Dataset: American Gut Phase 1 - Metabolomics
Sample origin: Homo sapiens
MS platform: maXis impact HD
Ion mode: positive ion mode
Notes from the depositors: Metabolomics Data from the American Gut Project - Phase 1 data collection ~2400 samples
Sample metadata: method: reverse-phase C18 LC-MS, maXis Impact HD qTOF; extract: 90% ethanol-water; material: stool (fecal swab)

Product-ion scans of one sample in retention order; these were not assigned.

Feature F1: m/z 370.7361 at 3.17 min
89.0592/100,102.0679/23,124.0828/14,133.0853/84,144.0764/15,155.0992/26,177.1115/52,199.1241/19,221.1380/19,362.2264/20

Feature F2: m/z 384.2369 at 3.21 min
80.0552/17,89.0592/93,102.0676/17,124.0799/21,133.0855/100,146.0947/12,155.0991/36,177.1120/51,199.1235/7,221.1376/16

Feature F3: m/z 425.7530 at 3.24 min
89.0591/100,133.0847/99,144.0753/43,166.0898/40,177.1125/64,188.1050/41,210.1169/36,221.1380/43,232.1311/31,417.2393/71

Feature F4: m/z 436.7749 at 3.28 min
89.0598/71,124.0796/19,133.0854/97,177.1132/50,188.1011/23,199.1244/28,221.1377/29,243.1510/24,428.2609/21,435.2208/100

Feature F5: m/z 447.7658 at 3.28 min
89.0599/100,133.0847/78,144.0754/25,166.0889/42,177.1104/42,188.1029/38,210.1160/54,232.1259/36,439.2539/93,439.7573/34

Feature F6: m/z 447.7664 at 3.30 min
89.0590/100,133.0855/97,144.0770/30,166.0906/33,177.1102/54,188.1028/35,210.1158/39,232.1274/28,439.2536/45,439.7549/34

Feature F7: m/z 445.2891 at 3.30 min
89.0601/78,133.0850/100,166.0891/32,177.1113/50,210.1193/29,428.2644/47,436.7754/42,439.2520/60,439.7522/28,443.2378/25

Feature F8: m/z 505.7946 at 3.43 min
89.0596/100,103.0371/9,133.0857/84,166.0896/32,177.1106/48,188.1024/20,199.1256/10,210.1176/17,221.1401/28,232.1328/9

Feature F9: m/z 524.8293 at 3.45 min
87.0462/11,89.0594/100,133.0856/72,166.0901/19,177.1110/48,188.1027/19,221.1391/21,232.1300/14,265.1664/13,523.2747/48

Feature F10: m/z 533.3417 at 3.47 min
89.0594/100,133.0857/99,177.1125/77,188.1040/37,221.1387/48,276.1563/27,524.8290/39,525.3321/38,527.3046/77,527.8101/56

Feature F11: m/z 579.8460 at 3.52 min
89.0602/79,133.0855/80,144.0789/24,177.1107/62,298.1694/22,568.8536/37,571.3347/65,571.8339/47,577.3692/20,579.8427/100

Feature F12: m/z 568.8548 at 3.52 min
89.0583/80,133.0845/100,177.1121/49,188.1026/32,199.1250/26,221.1383/38,254.1443/15,265.1650/19,567.2971/74,568.8588/16

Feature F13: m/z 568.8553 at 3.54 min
89.0591/71,133.0858/100,166.0883/15,177.1127/60,188.1037/41,210.1171/12,221.1381/34,243.1491/18,254.1437/12,567.3007/50

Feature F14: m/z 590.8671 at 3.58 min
80.0530/10,89.0591/74,133.0856/100,177.1110/43,188.1009/11,199.1247/11,221.1395/28,265.1658/11,589.3095/35,590.8641/11

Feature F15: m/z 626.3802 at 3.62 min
89.0596/48,133.0856/67,177.1114/47,199.1254/24,221.1376/29,615.3593/18,623.0304/100,623.8695/28,624.0328/28,624.3771/19

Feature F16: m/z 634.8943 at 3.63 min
89.0591/100,133.0845/90,144.0767/12,166.0912/11,177.1120/43,188.1025/12,221.1370/16,276.1581/12,633.3433/40,634.8954/14

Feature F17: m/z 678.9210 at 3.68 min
87.0425/21,89.0597/49,133.0848/100,177.1129/49,178.1167/19,221.1380/21,295.6990/18,317.7051/21,677.3641/54,678.9269/20

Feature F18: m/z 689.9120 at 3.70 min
89.0595/85,124.0775/21,133.0856/77,177.1125/31,265.1705/22,681.4045/33,681.9137/43,687.4282/51,687.9387/65,689.9138/100

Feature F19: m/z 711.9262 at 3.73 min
89.0605/60,102.0692/16,133.0850/100,144.0777/26,177.1145/38,221.1416/22,703.4063/22,709.4487/26,709.9502/21,711.9266/61

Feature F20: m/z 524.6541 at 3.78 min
89.0604/58,102.0673/17,133.0850/100,144.0783/20,166.0865/16,177.1128/51,188.1031/35,210.1169/17,221.1379/19,254.1420/26

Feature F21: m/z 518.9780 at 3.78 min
89.0594/100,133.0850/80,144.0777/26,166.0898/22,177.1118/36,188.1018/23,199.1271/20,221.1353/34,243.1487/14,276.1557/12

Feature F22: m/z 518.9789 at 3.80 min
89.0598/100,102.0696/22,124.0799/24,133.0853/96,144.0781/21,155.0991/37,177.1117/76,199.1252/19,221.1394/26,243.1504/22

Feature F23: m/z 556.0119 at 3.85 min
87.0469/15,89.0597/100,102.0677/17,124.0810/14,133.0849/90,155.0997/14,166.0906/16,177.1119/56,210.1179/14,243.1544/21

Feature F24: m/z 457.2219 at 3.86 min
95.0477/13,133.0851/13,210.1423/13,243.1463/16,315.1726/12,322.1545/16,351.1979/12,352.1982/13,381.1800/21,457.2246/100

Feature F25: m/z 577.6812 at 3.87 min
89.0589/63,117.0903/16,124.0789/18,131.0699/14,133.0858/100,166.0907/34,177.1140/35,199.1246/25,221.1378/38,265.1667/17

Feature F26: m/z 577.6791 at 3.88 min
89.0587/59,124.0798/14,133.0853/100,146.0948/15,155.1001/30,168.1071/13,177.1121/61,178.1169/13,199.1238/22,221.1405/24

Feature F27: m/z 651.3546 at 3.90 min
89.0584/11,215.1376/3,221.1349/5,275.0291/4,297.0710/3,581.8666/3,618.2565/3,623.6800/3,649.2779/3,651.3546/100

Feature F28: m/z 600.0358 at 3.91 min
87.0458/20,89.0601/81,102.0664/17,133.0845/100,155.0982/38,177.1122/70,199.1277/23,221.1330/32,309.1971/18,592.3582/26

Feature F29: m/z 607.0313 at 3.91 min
89.0589/86,131.0720/24,133.0854/100,146.0947/25,168.1031/23,177.1107/83,199.1271/24,210.1261/28,221.1365/51,298.1671/48

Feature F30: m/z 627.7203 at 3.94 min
80.0553/29,87.0424/32,89.0588/59,133.0858/100,146.0949/27,150.0923/33,177.1164/38,199.1265/58,265.1640/42,624.0255/53

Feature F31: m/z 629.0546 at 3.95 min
80.0552/22,89.0606/81,124.0804/18,133.0863/100,175.0983/23,177.1093/27,199.1191/24,309.1961/23,621.7195/24,621.7539/21

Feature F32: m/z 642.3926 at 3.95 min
80.0548/20,87.0428/20,89.0595/100,133.0857/66,144.0783/38,166.0892/25,177.1119/38,221.1347/22,243.1463/20,254.1432/22

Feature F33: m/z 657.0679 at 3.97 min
89.0598/29,102.0667/23,133.0856/100,177.1128/20,188.1052/17,199.1216/17,221.1404/42,243.1501/14,251.1330/14,309.1862/30

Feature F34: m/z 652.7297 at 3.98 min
80.0548/39,89.0597/100,124.0831/26,131.0723/23,133.0849/97,146.0952/23,155.0998/34,177.1124/29,199.1086/24,221.1366/22

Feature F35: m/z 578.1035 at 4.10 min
89.0597/60,124.0835/22,133.0854/100,134.0905/16,168.1045/17,177.1131/33,199.1280/12,210.1160/20,243.1381/14,329.1801/12

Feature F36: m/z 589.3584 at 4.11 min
89.0603/100,124.0804/33,133.0835/50,177.1110/56,188.0973/18,199.1296/38,221.1392/20,246.1368/16,279.8235/17,287.1768/20

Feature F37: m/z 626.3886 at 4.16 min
133.0853/10,168.0014/5,254.9254/5,269.9330/6,331.9576/10,541.0153/8,559.0293/11,622.0264/11,623.0318/100,624.0373/33

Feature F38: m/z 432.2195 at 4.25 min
80.0519/12,131.0866/17,175.1134/51,181.1627/12,229.1436/13,235.1348/100,295.1503/79,397.3050/13,398.2790/16,412.3297/13

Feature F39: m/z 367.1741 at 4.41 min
83.0841/9,107.0889/10,113.0012/8,128.9613/10,171.0122/9,171.0299/13,288.0567/8,307.1526/41,365.1494/9,367.1692/100

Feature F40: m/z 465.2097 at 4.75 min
79.0553/8,101.0594/8,117.0709/12,119.0838/8,156.0325/8,405.1826/10,407.2097/8,425.1869/10,463.2235/8,465.2123/100

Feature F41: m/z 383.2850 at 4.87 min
147.1140/5,171.1371/100,172.1412/12,365.2533/7,381.1917/7

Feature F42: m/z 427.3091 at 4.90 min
171.1379/100,172.1398/9,409.2786/13

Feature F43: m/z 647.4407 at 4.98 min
89.0598/6,133.0842/9,171.1376/100,172.1423/7,629.4146/12,647.4440/25

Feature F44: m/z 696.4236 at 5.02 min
177.1126/2,187.0358/2,298.9021/2,355.1261/3,490.1338/3,551.3071/3,578.9559/2,675.2557/2,694.3134/3,696.4243/100

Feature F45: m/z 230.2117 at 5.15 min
173.0705/5,173.0936/6,202.2172/45,212.1984/17,230.2131/100

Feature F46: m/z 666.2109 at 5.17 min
221.1350/17,335.1649/30,354.1838/14,357.1440/95,513.1201/17,648.2012/54,649.1971/28,650.1908/23,651.1971/33,666.2133/100

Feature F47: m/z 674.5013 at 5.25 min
117.0905/64,131.0708/48,185.0276/30,247.1509/29,247.1744/27,343.1294/40,357.1446/100,392.2039/29,671.3209/39,674.5104/96

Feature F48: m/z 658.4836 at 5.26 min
115.0753/12,117.0901/100,175.1341/52,199.1246/14,233.1729/28,291.2170/16,349.2634/16,357.1511/18,407.3000/10,415.2510/10

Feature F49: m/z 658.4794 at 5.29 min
117.0903/100,118.0891/11,133.0868/18,175.1327/53,176.1314/11,185.1555/12,233.1774/31,291.2107/20,521.3804/11,655.3262/13

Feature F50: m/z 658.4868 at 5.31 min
117.0899/99,175.1330/100,231.1600/17,233.1753/47,291.2131/24,292.2238/16,342.2094/15,349.2562/29,655.3200/26,656.3096/17

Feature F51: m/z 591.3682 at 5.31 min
89.0599/12,107.0795/12,207.0554/21,221.1325/11,273.1983/13,545.3779/12,546.3701/14,575.2982/13,589.3456/21,591.3650/100

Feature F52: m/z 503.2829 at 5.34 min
89.0582/11,105.0727/6,121.1001/8,177.1115/9,221.1386/6,275.1409/6,381.2492/9,457.2708/9,501.2722/8,503.2825/100

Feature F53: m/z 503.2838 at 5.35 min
109.1037/7,133.0984/7,161.1311/10,192.1108/8,247.1691/8,303.2067/8,419.1598/10,457.2715/11,501.3200/12,503.2861/100

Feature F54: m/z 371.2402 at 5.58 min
83.0471/1,115.0541/1,121.0637/2,147.0807/2,155.1443/1,176.1175/1,241.1651/1,330.0094/2,369.2410/2,371.2396/100

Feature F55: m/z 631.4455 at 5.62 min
89.0579/4,133.0860/5,199.1691/100,200.1720/11,613.4170/8,614.4181/5,631.4466/18

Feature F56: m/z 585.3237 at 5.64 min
89.0599/5,133.0881/5,199.1683/100,200.1723/9,201.1652/11,523.2535/10,569.3909/9,570.3887/4,583.2697/36

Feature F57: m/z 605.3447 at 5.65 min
133.0985/9,141.0907/9,144.0745/6,207.0615/6,237.0627/8,263.1315/7,283.1379/7,435.7624/7,603.4113/9,605.3511/100

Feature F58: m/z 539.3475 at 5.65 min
87.0460/18,89.0594/6,133.0821/6,177.1147/9,199.1697/100,200.1718/4,476.0052/4,525.3642/15,537.2813/8

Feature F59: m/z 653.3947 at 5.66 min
91.0532/20,133.0850/15,155.0068/15,199.1658/20,309.1848/22,327.1943/43,345.2070/100,346.2129/20,650.3846/24,651.3711/22

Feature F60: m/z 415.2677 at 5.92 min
97.0645/4,109.0995/5,122.1043/5,177.1647/3,217.1970/3,357.2563/6,373.2756/8,374.2781/6,397.3231/4,415.2679/100

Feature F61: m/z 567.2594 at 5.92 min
117.0907/6,232.1325/7,407.1877/7,409.1965/7,421.2195/10,434.2107/8,480.2176/7,539.2656/14,565.3007/11,567.2613/100

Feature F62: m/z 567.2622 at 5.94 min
81.0695/13,133.0830/10,348.2234/11,467.2413/10,479.2088/15,495.2365/16,511.2636/9,564.3530/9,565.2333/9,567.2574/100

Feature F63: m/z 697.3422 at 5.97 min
89.0582/25,133.0834/14,173.1299/16,455.2887/14,515.3027/18,635.3511/21,636.3334/23,637.3163/32,695.3561/74,697.3511/100

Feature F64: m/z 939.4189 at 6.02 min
119.0871/12,181.1032/16,281.1574/10,289.1766/11,599.1104/33,600.1216/19,601.1256/11,760.3362/15,880.4024/10,939.4243/100

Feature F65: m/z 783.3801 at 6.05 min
131.0869/9,601.3400/11,661.3635/13,663.3325/11,721.3894/20,723.3615/24,779.3760/13,780.5048/12,781.3961/100,783.3767/80

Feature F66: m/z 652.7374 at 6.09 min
89.0594/76,133.0853/76,155.0994/37,166.0957/34,177.1107/78,221.1378/27,645.4012/47,650.7467/61,651.0877/36,652.7331/100

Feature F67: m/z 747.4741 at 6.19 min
89.0591/19,133.0856/26,177.1110/15,227.2000/100,228.2038/17,247.2059/7,291.2335/7,744.4984/13,744.9996/10,747.4729/30

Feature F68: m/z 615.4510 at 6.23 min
89.0595/11,133.0852/10,177.1118/5,227.2003/100,228.2035/15,597.4203/19,598.4239/6,615.4511/19

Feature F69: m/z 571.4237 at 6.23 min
89.0592/6,133.0852/6,227.2002/100,228.2029/15,553.3950/13,554.3977/4,571.4244/8

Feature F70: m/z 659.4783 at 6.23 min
89.0593/8,133.0858/8,177.1109/4,227.2004/100,228.2043/15,641.4493/11,659.4763/17

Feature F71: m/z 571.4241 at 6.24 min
89.0592/5,133.0852/6,177.1121/4,227.2004/100,228.2038/15,553.3942/18,554.3983/7,571.4238/13

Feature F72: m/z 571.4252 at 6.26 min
89.0590/5,133.0856/5,227.2003/100,228.2032/15,553.3946/14,571.4248/8

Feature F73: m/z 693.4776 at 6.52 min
133.0875/6,135.1159/6,219.1261/6,517.3178/5,559.3133/8,637.3762/6,690.9050/5,691.3671/6,691.4031/6,693.4827/100

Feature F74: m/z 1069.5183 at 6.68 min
135.1176/9,769.4086/9,770.4183/9,829.4337/12,889.4670/10,949.4780/8,1009.4909/16,1010.5082/12,1067.5422/31,1069.5248/100

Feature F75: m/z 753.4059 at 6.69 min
133.0855/7,513.3134/7,573.3358/6,633.3595/6,693.3856/14,749.4622/8,750.4064/8,750.4634/10,751.4199/25,753.4051/100

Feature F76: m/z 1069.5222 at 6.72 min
507.3543/7,770.4284/8,830.4401/9,889.4601/13,949.4727/16,1007.5051/9,1009.4833/18,1065.5424/8,1067.5386/43,1069.5265/100

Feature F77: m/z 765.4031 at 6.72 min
221.1430/13,525.3174/14,527.3337/9,585.3516/10,645.3687/14,705.3762/19,762.4544/17,762.5129/13,763.5198/14,765.4090/100

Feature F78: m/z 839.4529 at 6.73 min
89.0582/9,539.3401/9,599.3586/7,659.3816/12,719.3867/11,777.4294/7,779.4243/22,836.4590/8,837.4617/41,839.4438/100

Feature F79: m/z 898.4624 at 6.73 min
183.1119/14,778.4305/15,837.4260/59,838.4199/27,838.4515/23,895.4681/50,895.5953/50,896.4784/31,896.5893/17,898.4518/100

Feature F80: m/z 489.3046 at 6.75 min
95.0883/12,133.0849/7,163.1485/10,177.1117/10,233.2268/10,255.2332/36,256.2294/12,414.2934/6,487.3561/100,489.3059/42

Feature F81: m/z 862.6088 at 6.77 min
89.0595/7,133.0877/9,255.2312/100,256.2352/17,845.5903/4,862.6115/36

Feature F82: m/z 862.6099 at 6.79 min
89.0580/6,133.0838/6,255.2316/100,256.2360/15,862.6116/38

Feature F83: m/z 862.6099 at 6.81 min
89.0576/11,133.0866/12,134.0887/5,177.1148/8,255.2324/100,256.2363/30,862.6169/41

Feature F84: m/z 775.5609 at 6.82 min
89.0609/7,133.0858/10,255.2323/100,256.2345/17,757.5325/5,775.5626/18

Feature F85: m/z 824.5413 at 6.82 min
87.0443/2,130.0785/2,133.0830/2,255.2340/5,256.2352/3,583.3325/2,595.3419/2,820.5857/3,821.5999/2,824.5408/100

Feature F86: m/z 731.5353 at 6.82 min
89.0594/7,133.0869/6,255.2318/100,256.2348/12,713.5075/6,714.5087/4,731.5316/13

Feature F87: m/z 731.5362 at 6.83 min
89.0600/6,133.0842/6,255.2318/100,256.2351/15,713.5040/10,714.5107/4,731.5372/26

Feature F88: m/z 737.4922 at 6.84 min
735.4865/100,737.4957/13

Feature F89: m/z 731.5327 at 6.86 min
89.0592/6,133.0856/6,255.2315/100,256.2338/18,713.5049/5,731.5314/16

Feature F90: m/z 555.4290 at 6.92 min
255.2315/100,256.2348/18,537.4013/15,538.4039/5,552.2662/6,555.4308/6

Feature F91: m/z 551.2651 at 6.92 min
89.0600/5,255.2318/100,256.2364/15,537.4000/14,551.2647/53

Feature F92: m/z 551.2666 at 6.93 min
255.2316/100,256.2324/9,463.2127/6,509.2544/5,537.3994/16,551.2635/55

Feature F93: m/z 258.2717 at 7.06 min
101.0629/17,123.1168/16,158.1519/13,173.0886/14,175.1412/8,236.8715/13,240.1342/10,251.9146/11,256.2607/100,258.2730/63

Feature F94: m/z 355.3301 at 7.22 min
75.0255/11,81.0722/10,99.1179/10,109.0961/9,191.1033/12,214.0530/11,313.2929/16,331.3029/100,332.3044/11,335.2997/12

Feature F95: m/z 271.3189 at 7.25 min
85.0974/50,87.0422/100,102.0915/94,151.1479/50,172.0858/75,180.1475/69,227.1371/56,229.2327/88

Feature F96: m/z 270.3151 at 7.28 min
82.0231/9,83.0831/9,102.0942/8,136.0611/7,171.1009/6,213.0541/6,228.1668/10,228.2331/26,230.1012/9,270.3172/100

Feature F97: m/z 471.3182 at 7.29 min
133.0849/100,149.1290/68,177.1120/63,255.2282/76,275.2068/61,293.2842/68,313.2948/73,415.2786/68,431.2683/61,469.7835/76

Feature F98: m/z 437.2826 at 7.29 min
94.0773/9,98.9846/17,99.1131/8,133.0849/12,253.1938/8,317.2438/11,377.2716/54,435.3071/28,435.3809/18,437.2860/100

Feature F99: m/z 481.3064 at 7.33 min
87.0434/13,89.0610/22,133.0816/9,177.1142/14,283.1745/11,283.2631/100,284.2681/32,285.2720/16,479.3369/13,481.3042/96

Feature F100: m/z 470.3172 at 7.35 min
87.0495/25,133.0853/37,183.2133/18,185.1833/17,267.1348/23,283.2648/100,284.2650/61,287.2760/20,301.1102/18,468.3128/28

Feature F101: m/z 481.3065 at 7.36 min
89.0599/16,133.0850/17,177.1209/4,239.2384/6,244.0012/4,283.2641/49,284.2639/15,471.8335/4,479.3481/5,481.3092/100

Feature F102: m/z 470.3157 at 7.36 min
85.1010/12,89.0583/39,123.1139/22,139.1101/13,239.2337/12,283.2643/100,284.2646/36,329.1667/18,468.2856/17,470.3177/28

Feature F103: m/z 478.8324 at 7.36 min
123.1216/13,133.0807/13,169.0048/20,177.1154/13,193.1523/14,224.2026/13,239.1175/13,239.2452/16,283.2665/100,284.2656/17

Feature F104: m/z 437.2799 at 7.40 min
89.0620/10,98.9833/20,123.0199/6,123.1126/5,283.0632/7,283.2651/15,317.2473/7,377.2666/11,435.2146/7,437.2855/100

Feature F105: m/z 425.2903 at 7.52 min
90.9735/5,179.1794/6,201.1626/8,210.1294/5,221.2236/5,225.1451/4,368.2878/5,387.2699/6,423.3238/5,425.2867/100

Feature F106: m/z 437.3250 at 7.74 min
98.9834/25,109.1026/2,115.0747/2,133.0830/3,137.0593/2,181.1029/2,235.2429/2,417.3747/3,435.2991/4,437.3252/100

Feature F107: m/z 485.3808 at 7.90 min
89.0629/3,102.0510/4,111.0800/4,144.0785/4,185.1391/4,239.1454/4,266.7315/4,311.3009/21,312.3011/5,485.3777/100

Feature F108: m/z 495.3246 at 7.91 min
133.0834/16,177.1078/8,185.1342/6,233.0001/7,263.1844/6,267.2742/10,311.2938/94,312.3011/20,484.8298/6,495.3219/100

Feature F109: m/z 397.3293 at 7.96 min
83.0841/6,108.0958/8,134.1116/7,137.0959/7,296.2927/6,338.1904/5,379.3111/6,397.3291/100

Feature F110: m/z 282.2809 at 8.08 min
83.0857/7,85.0297/14,97.0997/15,109.0991/7,184.1755/6,211.9018/8,222.2228/6,228.2305/7,247.1803/6,282.2808/100

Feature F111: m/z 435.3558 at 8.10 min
98.9838/100,116.9905/9,137.1299/8,151.0736/9,205.1943/11,214.9818/7,239.1496/7,269.1131/10,341.3353/8,433.2967/9

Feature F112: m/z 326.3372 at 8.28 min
88.0788/56,221.2224/34,242.2161/30,251.0027/30,282.3158/36,284.2969/100,285.2972/56,289.2920/23,324.3214/60

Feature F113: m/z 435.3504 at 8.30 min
98.9841/100,116.9962/12,123.0770/9,150.1342/7,164.9823/12,213.0107/8,233.1638/9,267.1703/11,340.2305/11,433.2964/17

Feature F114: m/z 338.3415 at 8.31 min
95.0840/18,100.0775/14,121.1029/9,126.0995/10,151.1300/9,164.1537/12,298.3103/19,320.0703/9,321.3123/10,338.3380/100

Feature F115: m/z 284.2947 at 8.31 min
128.1173/4,135.1146/9,219.1199/7,242.2791/5,243.2845/5,284.2970/100

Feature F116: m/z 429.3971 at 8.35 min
81.0687/7,109.1013/100,110.1051/14,127.1112/29,198.9992/4,267.2729/11,393.3683/18,411.3788/5,427.2498/7,427.2971/11

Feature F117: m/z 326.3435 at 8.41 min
85.0625/8,267.2656/4,282.2808/5,284.2957/77,285.2647/4,285.2938/30,286.2873/5,311.2041/4,324.3169/7,326.3442/100

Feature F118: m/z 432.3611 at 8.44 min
95.0889/13,98.9836/100,109.1022/15,116.9919/18,149.0600/13,164.0804/31,189.0904/27,191.1048/98,231.0152/16,414.3381/12
